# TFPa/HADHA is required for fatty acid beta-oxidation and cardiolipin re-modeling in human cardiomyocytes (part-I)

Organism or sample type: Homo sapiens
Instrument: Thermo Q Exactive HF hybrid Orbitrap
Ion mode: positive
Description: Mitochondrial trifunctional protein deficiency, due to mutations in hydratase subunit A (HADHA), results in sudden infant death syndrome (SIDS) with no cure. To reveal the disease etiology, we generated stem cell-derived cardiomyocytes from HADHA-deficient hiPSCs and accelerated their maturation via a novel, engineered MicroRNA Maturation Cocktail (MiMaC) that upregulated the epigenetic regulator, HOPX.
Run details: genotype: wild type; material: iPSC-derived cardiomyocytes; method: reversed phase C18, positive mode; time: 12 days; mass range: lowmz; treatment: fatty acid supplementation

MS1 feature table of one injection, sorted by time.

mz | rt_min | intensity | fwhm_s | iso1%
214.0696 | 4.65 | 2.1e5 | 3 | -
726.0595 | 4.66 | 1.2e6 | 3 | -
721.5868 | 4.66 | 8.7e5 | 3 | -
811.5337 | 4.66 | 3.9e5 | 4 | -
752.5707 | 4.66 | 3.8e5 | 3 | -
1105.8181 | 4.66 | 3.2e5 | 2 | -
551.5030 | 4.67 | 1.2e6 | 5 | 40
793.5436 | 4.67 | 3.7e5 | 3 | -
772.5445 | 4.67 | 3.1e5 | 2 | -
862.6231 | 4.67 | 3.1e5 | 2 | -
214.0800 | 4.67 | 9.8e5 | 9 | -
214.0739 | 4.67 | 4.4e5 | 4 | -
783.5130 | 4.67 | 2.6e5 | 2 | -
754.5352 | 4.67 | 2.3e5 | 2 | -
142.0039 | 4.67 | 2.2e5 | 3 | -
214.0775 | 4.68 | 1.0e6 | 27 | -
159.0303 | 4.68 | 5.9e5 | 11 | -
219.0474 | 4.68 | 5.2e5 | 17 | -
833.5146 | 4.68 | 2.9e5 | 2 | -
214.1087 | 4.68 | 2.3e5 | 2 | -
804.5516 | 4.69 | 9.4e5 | 3 | 35
727.0377 | 4.69 | 3.8e5 | 2 | -
170.0963 | 4.69 | 2.4e5 | 2 | -
414.2694 | 4.69 | 1.7e5 | 6 | -
302.1443 | 4.70 | 4.8e5 | 7 | -
317.1148 | 4.70 | 2.1e5 | 2 | -
762.5040 | 4.70 | 2.1e5 | 3 | -
146.0634 | 4.70 | 1.8e5 | 3 | -
196.1592 | 4.70 | 1.7e5 | 3 | -
828.5560 | 4.70 | 8.3e5 | 4 | 54
830.5668 | 4.70 | 8.0e5 | 3 | 42
717.5289 | 4.70 | 5.4e5 | 2 | 108
786.4776 | 4.70 | 4.9e5 | 3 | -
376.3958 | 4.70 | 3.8e5 | 4 | -
744.4937 | 4.70 | 3.4e5 | 3 | -
796.5075 | 4.70 | 2.9e5 | 2 | -
217.9684 | 4.70 | 1.7e5 | 7 | -
213.2301 | 4.70 | 1.7e5 | 5 | -
729.0217 | 4.71 | 6.0e5 | 3 | -
913.5802 | 4.72 | 3.0e5 | 3 | -
195.1226 | 4.72 | 2.3e5 | 7 | -
653.5499 | 4.72 | 7.2e5 | 3 | 48
159.0110 | 4.72 | 5.7e5 | 89 | -
492.4048 | 4.72 | 3.8e5 | 8 | -
740.0461 | 4.72 | 2.8e5 | 1 | -
751.5723 | 4.73 | 2.1e6 | 4 | 34
176.6362 | 4.73 | 1.9e6 | 3 | -
176.8819 | 4.73 | 1.2e6 | 3 | -
478.3892 | 4.73 | 9.0e5 | 9 | -
930.6062 | 4.73 | 9.0e5 | 3 | 54
176.8869 | 4.73 | 7.2e5 | 3 | -
352.2482 | 4.73 | 5.0e5 | 9 | -
818.5907 | 4.73 | 4.9e5 | 6 | -
437.3456 | 4.73 | 4.3e5 | 3 | -
771.5727 | 4.73 | 4.2e5 | 2 | -
304.2109 | 4.73 | 3.8e5 | 6 | -
811.5948 | 4.73 | 3.7e5 | 5 | -
187.0575 | 4.73 | 3.7e5 | 9 | -
816.5890 | 4.73 | 3.6e5 | 2 | -
495.4882 | 4.73 | 2.8e5 | 2 | -
935.5614 | 4.73 | 2.8e5 | 2 | -
787.5333 | 4.73 | 2.4e5 | 5 | -
177.1330 | 4.73 | 2.3e5 | 3 | -
740.5583 | 4.74 | 9.4e5 | 3 | 51
413.2661 | 4.74 | 6.5e5 | 6 | -
738.5484 | 4.74 | 6.0e5 | 2 | -
182.3943 | 4.74 | 5.9e5 | 3 | -
798.5632 | 4.74 | 5.3e5 | 3 | -
124.9999 | 4.74 | 4.8e5 | 2 | -
698.5570 | 4.74 | 4.7e5 | 3 | 50
337.2738 | 4.74 | 4.7e5 | 4 | -
188.0547 | 4.74 | 4.0e5 | 9 | -
381.2831 | 4.74 | 3.5e5 | 8 | -
182.3993 | 4.74 | 3.4e5 | 3 | -
797.5302 | 4.74 | 3.4e5 | 3 | -
338.2326 | 4.74 | 2.8e5 | 4 | -
182.6453 | 4.74 | 2.7e5 | 3 | -
661.5282 | 4.74 | 2.3e6 | 3 | 54
135.0837 | 4.74 | 4.5e5 | 6 | -
445.3676 | 4.74 | 3.4e5 | 4 | -
393.2900 | 4.74 | 3.1e5 | 6 | -
1026.6916 | 4.74 | 2.0e5 | 2 | -
812.5435 | 4.75 | 1.7e6 | 4 | 47
716.5662 | 4.75 | 1.7e6 | 3 | 39
722.5120 | 4.75 | 1.6e6 | 3 | 52
790.5376 | 4.75 | 1.0e6 | 2 | 52
764.5216 | 4.75 | 8.6e5 | 5 | -
736.5127 | 4.75 | 6.3e5 | 2 | -
786.5306 | 4.75 | 5.7e5 | 5 | -
801.5643 | 4.75 | 3.8e5 | 3 | 25
678.5439 | 4.75 | 3.8e5 | 3 | -
365.3051 | 4.75 | 3.3e5 | 5 | -
340.2932 | 4.75 | 3.0e5 | 2 | -
121.0284 | 4.75 | 2.5e5 | 4 | -
823.5459 | 4.75 | 2.5e5 | 2 | -
156.1131 | 4.76 | 1.4e6 | 8 | -
436.3418 | 4.76 | 9.4e5 | 8 | -
714.5063 | 4.76 | 6.9e5 | 2 | 44
132.1382 | 4.76 | 4.9e5 | 4 | -
688.4935 | 4.76 | 4.1e5 | 2 | -
212.0741 | 4.76 | 3.2e5 | 10 | -
338.3419 | 4.76 | 3.1e5 | 2 | -
819.5939 | 4.76 | 2.7e5 | 5 | -
419.3154 | 4.76 | 2.5e5 | 4 | -
371.2405 | 4.76 | 2.4e5 | 3 | -
754.5361 | 4.77 | 2.1e6 | 3 | 45
380.2793 | 4.77 | 1.1e6 | 9 | -
187.0616 | 4.77 | 6.5e5 | 8 | -
214.1459 | 4.77 | 5.3e5 | 2 | -
281.1649 | 4.77 | 5.1e5 | 11 | -
728.5597 | 4.77 | 4.5e5 | 3 | -
200.0738 | 4.77 | 4.5e5 | 11 | -
211.1934 | 4.77 | 2.2e5 | 4 | -
265.1436 | 4.77 | 1.8e5 | 5 | -
366.2638 | 4.78 | 2.1e6 | 10 | 25
236.1675 | 4.78 | 9.6e5 | 6 | -
232.1195 | 4.78 | 9.1e5 | 14 | -
209.0808 | 4.78 | 7.9e5 | 5 | -
216.0950 | 4.78 | 6.7e5 | 13 | -
587.5515 | 4.78 | 5.9e5 | 3 | -
144.1747 | 4.78 | 4.8e5 | 114 | -
124.0869 | 4.78 | 3.8e5 | 4 | -
341.3053 | 4.78 | 3.2e5 | 4 | -
214.1053 | 4.78 | 3.2e5 | 2 | -
183.6369 | 4.78 | 2.0e5 | 3 | -
230.1401 | 4.78 | 4.4e5 | 3 | -
160.0227 | 4.78 | 4.0e5 | 4 | -
183.1402 | 4.79 | 1.6e6 | 8 | -
750.5646 | 4.79 | 1.2e6 | 3 | -
183.3858 | 4.79 | 1.1e6 | 7 | -
770.5697 | 4.79 | 7.0e5 | 6 | -
183.3909 | 4.79 | 6.7e5 | 7 | -
583.3237 | 4.79 | 3.9e5 | 3 | -
603.2926 | 4.79 | 2.7e5 | 3 | -
226.1436 | 4.80 | 6.0e5 | 3 | -
156.8807 | 4.80 | 5.5e5 | 4 | -
932.6203 | 4.80 | 5.0e5 | 2 | -
156.8846 | 4.80 | 3.7e5 | 3 | -
226.3946 | 4.80 | 3.3e5 | 3 | -
717.5889 | 4.81 | 3.4e5 | 2 | -
811.0665 | 4.82 | 6.4e5 | 4 | -
782.7019 | 4.83 | 1.6e6 | 4 | -
124.9998 | 4.83 | 8.6e5 | 2 | -
810.0181 | 4.83 | 1.1e6 | 4 | -
788.6240 | 4.84 | 1.5e6 | 4 | -
789.6407 | 4.84 | 8.1e5 | 3 | -
930.6036 | 4.84 | 6.0e5 | 4 | -
215.0878 | 4.85 | 7.4e5 | 5 | -
782.9634 | 4.85 | 3.7e5 | 4 | -
196.3912 | 4.85 | 2.3e5 | 3 | -
217.0887 | 4.86 | 7.7e5 | 3 | -
782.1673 | 4.86 | 7.5e5 | 4 | -
787.5818 | 4.86 | 5.9e5 | 3 | -
763.5299 | 4.87 | 1.9e6 | 7 | 64
756.5101 | 4.87 | 1.0e6 | 3 | -
793.5590 | 4.87 | 8.3e5 | 4 | 84
132.1381 | 4.87 | 2.9e5 | 2 | -
653.5509 | 4.87 | 2.8e5 | 4 | -
740.5590 | 4.87 | 7.3e5 | 2 | -
198.1771 | 4.87 | 2.4e5 | 4 | -
863.5638 | 4.88 | 1.3e6 | 4 | 49
755.5406 | 4.89 | 7.1e5 | 2 | -
279.1678 | 4.89 | 3.1e5 | 3 | -
830.5647 | 4.89 | 2.0e6 | 3 | 49
575.5509 | 4.89 | 7.0e5 | 2 | -
366.2637 | 4.89 | 7.0e5 | 2 | -
700.5729 | 4.90 | 2.0e6 | 4 | 43
202.1484 | 4.91 | 1.6e6 | 4 | -
202.3933 | 4.91 | 1.4e6 | 4 | -
304.2070 | 4.91 | 8.6e5 | 4 | -
202.3990 | 4.91 | 6.9e5 | 4 | -
785.8144 | 4.91 | 6.0e5 | 4 | -
790.5749 | 4.91 | 1.4e6 | 3 | -
304.2140 | 4.91 | 1.2e6 | 5 | -
752.8807 | 4.91 | 1.0e6 | 3 | -
764.3230 | 4.91 | 9.5e5 | 3 | -
784.7497 | 4.92 | 1.8e6 | 4 | -
733.6792 | 4.92 | 1.7e6 | 4 | -
770.0615 | 4.92 | 1.2e6 | 4 | -
734.6234 | 4.92 | 8.8e5 | 4 | -
190.3912 | 4.92 | 3.1e5 | 3 | -
784.7635 | 4.93 | 2.0e6 | 4 | -
733.6648 | 4.93 | 1.7e6 | 4 | -
190.1456 | 4.93 | 1.4e6 | 4 | -
124.9998 | 4.93 | 1.2e6 | 4 | -
750.5339 | 4.93 | 9.7e5 | 5 | -
1148.3399 | 4.93 | 4.4e5 | 3 | -
191.0701 | 4.93 | 2.9e5 | 5 | -
769.5602 | 4.95 | 1.3e6 | 5 | -
719.5962 | 4.95 | 1.0e6 | 3 | -
158.0232 | 4.96 | 2.1e5 | 3 | -
770.5629 | 4.97 | 1.0e6 | 5 | -
212.0738 | 4.97 | 4.0e5 | 2 | -
749.6173 | 4.97 | 4.8e5 | 1 | -
742.5741 | 4.98 | 8.2e5 | 2 | 29
144.1747 | 4.98 | 6.1e5 | 11 | -
783.0706 | 4.98 | 5.4e5 | 4 | -
804.5510 | 4.98 | 5.3e5 | 2 | -
138.0913 | 4.98 | 2.1e5 | 18 | -
816.5887 | 4.99 | 7.1e5 | 4 | 29
304.2084 | 4.99 | 5.6e5 | 2 | -
790.6499 | 5.00 | 6.0e5 | 2 | -
129.1022 | 5.00 | 4.1e5 | 4 | -
741.4861 | 5.00 | 1.9e5 | 2 | -
603.5340 | 5.00 | 1.7e6 | 5 | 39
196.3992 | 5.00 | 1.5e6 | 4 | -
842.6269 | 5.00 | 1.4e6 | 4 | 79
795.5751 | 5.00 | 9.4e5 | 3 | 75
762.4998 | 5.00 | 8.1e5 | 3 | -
837.6096 | 5.00 | 3.8e5 | 3 | -
185.1276 | 5.00 | 2.7e5 | 3 | -
185.1320 | 5.00 | 1.9e5 | 3 | -
775.5486 | 5.01 | 6.8e5 | 3 | 50
822.5403 | 5.01 | 4.6e5 | 3 | -
815.5620 | 5.01 | 4.0e5 | 3 | -
754.5357 | 5.01 | 3.9e5 | 3 | -
794.0615 | 5.01 | 3.3e5 | 3 | -
790.6834 | 5.01 | 3.2e5 | 3 | -
735.5628 | 5.01 | 2.1e5 | 4 | -
690.5080 | 5.02 | 5.7e5 | 8 | -
807.0693 | 5.02 | 4.1e5 | 3 | -
236.0738 | 5.02 | 6.2e5 | 4 | -
224.2006 | 5.02 | 1.7e5 | 4 | -
478.3888 | 5.03 | 7.7e5 | 5 | 40
774.5424 | 5.03 | 4.4e5 | 3 | -
706.5381 | 5.03 | 3.3e5 | 6 | -
736.5278 | 5.03 | 2.7e5 | 4 | -
152.0473 | 5.03 | 2.4e5 | 3 | -
889.5801 | 5.04 | 1.1e6 | 4 | 60
301.1407 | 5.04 | 1.1e6 | 3 | -
380.2791 | 5.04 | 8.7e5 | 3 | 16
860.6159 | 5.04 | 7.8e5 | 4 | 66
830.5666 | 5.04 | 4.9e5 | 3 | -
236.1675 | 5.04 | 4.3e5 | 3 | -
828.6230 | 5.04 | 3.5e5 | 3 | -
797.5877 | 5.04 | 3.4e5 | 3 | -
911.5611 | 5.04 | 3.4e5 | 2 | -
170.0964 | 5.04 | 3.2e5 | 2 | -
704.5779 | 5.04 | 2.6e5 | 5 | -
131.1623 | 5.04 | 1.9e6 | 33 | -
747.6045 | 5.04 | 6.5e5 | 3 | 54
610.6246 | 5.04 | 5.5e5 | 3 | -
129.1021 | 5.04 | 5.2e5 | 3 | -
436.3417 | 5.04 | 5.1e5 | 3 | -
611.6271 | 5.04 | 3.9e5 | 2 | -
325.2203 | 5.04 | 3.5e5 | 2 | -
868.6429 | 5.04 | 3.3e5 | 3 | -
228.1049 | 5.04 | 3.3e5 | 4 | -
777.5626 | 5.04 | 2.9e5 | 3 | -
413.2660 | 5.04 | 2.8e5 | 4 | -
596.6081 | 5.05 | 1.6e6 | 3 | 37
554.5624 | 5.05 | 6.0e5 | 2 | -
209.0807 | 5.05 | 5.5e5 | 5 | -
191.0702 | 5.05 | 4.8e5 | 6 | -
300.1445 | 5.05 | 4.7e5 | 5 | -
924.2694 | 5.05 | 4.6e5 | 3 | 78
194.1175 | 5.05 | 3.1e5 | 3 | -
698.5105 | 5.05 | 2.6e5 | 2 | -
788.5169 | 5.06 | 9.8e5 | 3 | 52
191.6317 | 5.06 | 6.1e5 | 4 | -
819.6086 | 5.06 | 5.6e5 | 4 | -
191.8822 | 5.06 | 3.3e5 | 3 | -
191.6364 | 5.07 | 8.6e5 | 5 | -
341.3052 | 5.07 | 5.0e5 | 3 | -
125.1073 | 5.07 | 3.6e5 | 2 | -
625.5188 | 5.07 | 3.0e5 | 5 | -
813.6092 | 5.07 | 5.0e5 | 3 | -
192.1380 | 5.07 | 4.1e5 | 6 | -
139.1230 | 5.07 | 3.3e5 | 3 | -
191.8867 | 5.07 | 3.2e5 | 3 | -
770.5869 | 5.08 | 1.1e6 | 4 | -
339.2895 | 5.08 | 3.9e5 | 6 | -
798.5617 | 5.08 | 3.3e5 | 4 | -
192.1419 | 5.08 | 3.2e5 | 3 | -
741.2926 | 5.08 | 2.3e5 | 3 | -
191.6455 | 5.09 | 2.1e6 | 5 | -
191.8907 | 5.09 | 1.6e6 | 5 | -
191.8963 | 5.09 | 9.7e5 | 5 | -
738.5048 | 5.09 | 3.6e5 | 4 | -
794.5582 | 5.09 | 3.0e5 | 3 | -
790.5599 | 5.10 | 6.8e5 | 4 | -
171.1491 | 5.11 | 6.9e5 | 18 | -
236.0738 | 5.11 | 7.3e5 | 11 | -
304.2111 | 5.11 | 6.0e5 | 2 | -
165.0910 | 5.12 | 2.0e6 | 4 | -
156.1131 | 5.12 | 8.7e5 | 10 | -
796.5470 | 5.12 | 7.6e5 | 4 | 64
873.5843 | 5.12 | 5.3e5 | 3 | -
724.5279 | 5.12 | 5.3e5 | 3 | -
531.5010 | 5.12 | 4.8e5 | 2 | -
492.4046 | 5.12 | 4.5e5 | 4 | -
613.5555 | 5.12 | 4.4e5 | 2 | -
747.5370 | 5.12 | 3.8e5 | 5 | -
203.6366 | 5.12 | 2.0e5 | 3 | -
860.6159 | 5.13 | 8.4e5 | 4 | 52
209.0808 | 5.13 | 6.4e5 | 5 | -
1052.7085 | 5.13 | 6.3e5 | 3 | 73
837.5451 | 5.13 | 6.3e5 | 3 | -
236.1676 | 5.13 | 6.1e5 | 3 | -
800.5789 | 5.13 | 6.0e5 | 3 | -
187.0616 | 5.13 | 3.9e5 | 9 | -
214.0775 | 5.13 | 9.7e5 | 17 | -
206.0893 | 5.13 | 6.0e5 | 18 | -
198.1438 | 5.14 | 1.9e6 | 4 | -
366.2638 | 5.14 | 1.7e6 | 16 | -
198.1497 | 5.14 | 1.1e6 | 4 | 14
478.3889 | 5.14 | 1.0e6 | 8 | 34
517.4851 | 5.14 | 1.0e6 | 3 | 37
198.3946 | 5.14 | 9.5e5 | 4 | -
817.5685 | 5.14 | 7.1e5 | 3 | -
198.4005 | 5.14 | 5.6e5 | 4 | -
762.5290 | 5.14 | 3.4e5 | 4 | -
185.6316 | 5.14 | 2.4e5 | 3 | -
836.5403 | 5.15 | 1.1e6 | 5 | -
736.5847 | 5.15 | 4.6e5 | 3 | -
152.0473 | 5.15 | 3.0e5 | 6 | -
813.6092 | 5.15 | 1.5e6 | 4 | -
202.6464 | 5.15 | 5.5e5 | 4 | -
352.2484 | 5.15 | 3.3e5 | 6 | -
832.5823 | 5.16 | 1.6e6 | 4 | 52
764.5203 | 5.16 | 1.1e6 | 4 | 44
217.0886 | 5.16 | 6.2e5 | 14 | -
281.1651 | 5.16 | 5.4e5 | 11 | -
124.0870 | 5.16 | 3.5e5 | 6 | -
214.0713 | 5.16 | 3.3e5 | 5 | -
202.6521 | 5.16 | 3.3e5 | 4 | -
202.8976 | 5.16 | 3.0e5 | 3 | -
167.0339 | 5.16 | 2.3e5 | 16 | -
367.2674 | 5.17 | 5.1e5 | 8 | -
187.0574 | 5.17 | 3.1e5 | 7 | -
822.6015 | 5.17 | 2.8e5 | 2 | -
159.0303 | 5.17 | 6.5e5 | 8 | -
219.0475 | 5.17 | 5.2e5 | 6 | -
381.2830 | 5.17 | 2.7e5 | 6 | -
242.1206 | 5.17 | 2.5e5 | 6 | -
764.5565 | 5.18 | 1.9e6 | 4 | 50
192.1496 | 5.18 | 1.6e6 | 4 | -
192.3948 | 5.18 | 1.2e6 | 4 | -
192.4004 | 5.18 | 8.1e5 | 4 | -
214.1015 | 5.18 | 7.8e5 | 3 | -
216.0951 | 5.18 | 6.6e5 | 8 | -
185.6402 | 5.18 | 6.2e5 | 4 | -
160.0228 | 5.18 | 4.0e5 | 2 | -
185.6453 | 5.18 | 3.9e5 | 3 | -
233.1120 | 5.18 | 3.6e5 | 3 | -
192.6508 | 5.18 | 1.7e5 | 3 | -
200.0738 | 5.19 | 3.6e5 | 8 | -
301.1408 | 5.20 | 9.5e5 | 5 | 24
214.1055 | 5.20 | 3.4e5 | 5 | -
413.2662 | 5.20 | 2.8e5 | 4 | -
258.0977 | 5.20 | 1.8e5 | 7 | -
324.2169 | 5.20 | 1.7e6 | 8 | 22
166.0975 | 5.20 | 4.2e5 | 3 | -
436.3420 | 5.20 | 3.8e5 | 7 | -
228.1050 | 5.20 | 2.8e5 | 5 | -
188.0546 | 5.20 | 2.2e5 | 7 | -
860.6155 | 5.21 | 1.4e6 | 4 | 72
937.5771 | 5.21 | 2.4e5 | 2 | -
224.2008 | 5.21 | 2.3e5 | 3 | -
135.0837 | 5.22 | 4.9e5 | 8 | -
911.5623 | 5.22 | 4.1e5 | 2 | -
932.6215 | 5.23 | 1.2e6 | 4 | 63
655.5654 | 5.23 | 9.4e5 | 4 | 58
889.5791 | 5.23 | 9.0e5 | 3 | 52
915.5952 | 5.23 | 4.7e5 | 3 | 60
230.1400 | 5.23 | 4.1e5 | 6 | -
198.6478 | 5.23 | 1.4e6 | 3 | -
198.6536 | 5.23 | 8.5e5 | 3 | -
198.8986 | 5.23 | 6.7e5 | 3 | -
198.9043 | 5.23 | 4.0e5 | 3 | -
579.5348 | 5.24 | 5.7e5 | 3 | -
770.5569 | 5.24 | 2.6e5 | 5 | -
180.1593 | 5.25 | 6.2e5 | 8 | -
164.1362 | 5.25 | 4.0e5 | 7 | -
886.6318 | 5.25 | 4.0e5 | 6 | -
838.6213 | 5.25 | 1.9e5 | 2 | -
182.9033 | 5.25 | 1.9e6 | 3 | -
183.1488 | 5.25 | 1.5e6 | 3 | -
183.1540 | 5.25 | 9.2e5 | 3 | -
674.5121 | 5.25 | 6.3e5 | 3 | -
279.1507 | 5.25 | 3.9e5 | 6 | -
304.2136 | 5.26 | 6.2e5 | 3 | -
202.6523 | 5.27 | 1.1e6 | 4 | -
186.1443 | 5.27 | 3.0e5 | 4 | -
203.1483 | 5.27 | 2.0e5 | 2 | -
834.5992 | 5.27 | 1.9e6 | 4 | 46
202.6463 | 5.27 | 1.9e6 | 4 | -
181.1336 | 5.27 | 1.7e6 | 4 | -
181.3792 | 5.27 | 1.2e6 | 4 | -
202.8971 | 5.27 | 9.2e5 | 4 | -
484.2819 | 5.27 | 8.3e5 | 4 | -
583.5086 | 5.27 | 7.0e5 | 3 | 36
181.3843 | 5.27 | 7.0e5 | 4 | -
202.9031 | 5.27 | 5.5e5 | 4 | -
523.5195 | 5.27 | 4.1e5 | 3 | -
181.6305 | 5.27 | 2.7e5 | 2 | -
710.8276 | 5.31 | 7.5e5 | 5 | -
184.1403 | 5.31 | 1.2e6 | 4 | -
159.0303 | 5.31 | 9.0e5 | 2 | -
792.5517 | 5.31 | 8.1e5 | 5 | -
